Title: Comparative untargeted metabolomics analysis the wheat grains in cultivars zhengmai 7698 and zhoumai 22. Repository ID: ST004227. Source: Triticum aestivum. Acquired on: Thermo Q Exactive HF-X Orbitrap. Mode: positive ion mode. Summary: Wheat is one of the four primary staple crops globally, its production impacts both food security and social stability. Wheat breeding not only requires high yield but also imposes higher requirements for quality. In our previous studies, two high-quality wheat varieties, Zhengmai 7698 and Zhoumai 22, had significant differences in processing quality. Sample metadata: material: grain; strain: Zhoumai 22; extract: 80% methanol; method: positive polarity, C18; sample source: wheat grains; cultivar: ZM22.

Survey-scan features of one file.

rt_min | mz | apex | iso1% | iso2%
1.38 | 144.048 | 1.2e7 | - | -
1.38 | 462.182 | 7.4e6 | - | -
1.38 | 310.113 | 6.7e6 | - | -
1.38 | 192.087 | 4.6e6 | - | -
1.38 | 472.166 | 4.0e6 | - | -
1.38 | 643.148 | 3.8e6 | - | -
1.38 | 446.187 | 1.2e7 | - | -
1.38 | 175.108 | 1.0e7 | - | -
1.38 | 414.161 | 7.4e6 | - | -
1.38 | 292.103 | 7.2e6 | - | -
1.38 | 255.134 | 6.9e6 | - | -
1.38 | 222.098 | 5.0e6 | - | -
1.39 | 475.177 | 1.8e7 | - | -
1.39 | 687.174 | 1.2e7 | - | -
1.39 | 1047.300 | 1.1e7 | 37 | -
1.39 | 1029.290 | 8.3e6 | 48 | -
1.39 | 476.161 | 7.1e6 | - | -
1.39 | 827.221 | 5.1e6 | - | -
1.39 | 768.245 | 4.3e6 | 62 | -
1.40 | 867.237 | 2.2e7 | 41 | 17
1.40 | 504.192 | 7.1e6 | - | -
1.40 | 261.181 | 6.5e6 | - | -
1.40 | 428.176 | 4.4e6 | - | -
1.40 | 143.082 | 4.2e6 | - | -
1.40 | 811.271 | 3.9e6 | - | -
1.41 | 289.092 | 2.8e7 | 16 | -
1.41 | 124.040 | 2.8e7 | - | -
1.41 | 187.108 | 2.6e7 | 11 | -
1.41 | 203.150 | 2.6e7 | 9 | -
1.41 | 649.219 | 2.4e7 | 22 | -
1.41 | 342.139 | 2.0e7 | 14 | -
1.41 | 667.228 | 1.7e7 | 33 | -
1.41 | 134.081 | 1.7e7 | - | -
1.41 | 260.197 | 1.6e7 | - | -
1.41 | 163.060 | 1.6e7 | - | -
1.41 | 220.082 | 1.5e7 | - | -
1.41 | 204.087 | 1.5e7 | - | -
1.41 | 111.044 | 1.5e7 | - | -
1.41 | 620.240 | 1.3e7 | 34 | -
1.41 | 115.039 | 1.2e7 | - | -
